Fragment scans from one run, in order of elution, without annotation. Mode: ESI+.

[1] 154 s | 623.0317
strong (>30%): 623.0318 558.0148 540.0042 477.9850
medium (5-30%): 475.9897 455.9831 415.9653 413.9702 393.9632 331.9430

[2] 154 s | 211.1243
strong (>30%): 211.1237 183.1265 154.0483 138.0994 122.9932 114.0595 98.0263 70.0268
medium (5-30%): 155.1280 86.0611

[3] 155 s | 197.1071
strong (>30%): 197.1075 154.0472 124.0824 70.0272
medium (5-30%): 169.1105 153.0394 141.1116 98.9422 98.0262 72.0428

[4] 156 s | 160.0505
strong (>30%): 130.0358 92.9862
medium (5-30%): 160.0508 143.0458 131.0401 117.0269 112.9604 111.9960 83.9791 82.9445

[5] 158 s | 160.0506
strong (>30%): 160.0493 130.0360 92.9850
medium (5-30%): 148.9857 143.0461 132.0528 115.0236 111.9965 98.9416 83.9783

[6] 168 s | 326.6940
strong (>30%): 244.1117 185.1431 169.1095 147.0497 130.0211 70.0273
medium (5-30%): 227.0862 213.1406 86.0606 72.0419

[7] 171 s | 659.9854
strong (>30%): 245.0962
medium (5-30%): 560.2706 490.2360 489.2278 387.2380 268.1497 246.1049 217.1133 197.1090 171.0880

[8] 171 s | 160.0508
strong (>30%): 130.0365 92.9859
medium (5-30%): 160.0502 143.0445 132.0522 117.0266 115.0235 111.9973 98.9419 83.9796

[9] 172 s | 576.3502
strong (>30%): 251.1337 223.1372 211.1238 183.1261 110.0398
medium (5-30%): 326.1972 229.1361 212.1269 178.1108 116.0406

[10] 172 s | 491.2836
strong (>30%): 229.1359 136.0474
medium (5-30%): 235.1272 230.1393 191.0012 183.1252 148.9857 70.0269
weak (<5%): 137.0543 130.9720

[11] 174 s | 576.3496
strong (>30%): 251.1333 223.1365 211.1251 183.1263 110.0398
medium (5-30%): 576.3553 326.1992 184.1300 178.1103 70.0273

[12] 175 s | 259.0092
strong (>30%): 148.9853 130.9725
medium (5-30%): 197.1060 184.9659 166.9990 166.9535 144.0760 132.9834 116.9564 98.9419

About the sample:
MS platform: impact HD
Run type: pooled QC
Dataset: Human Skin Microbiome Isolates
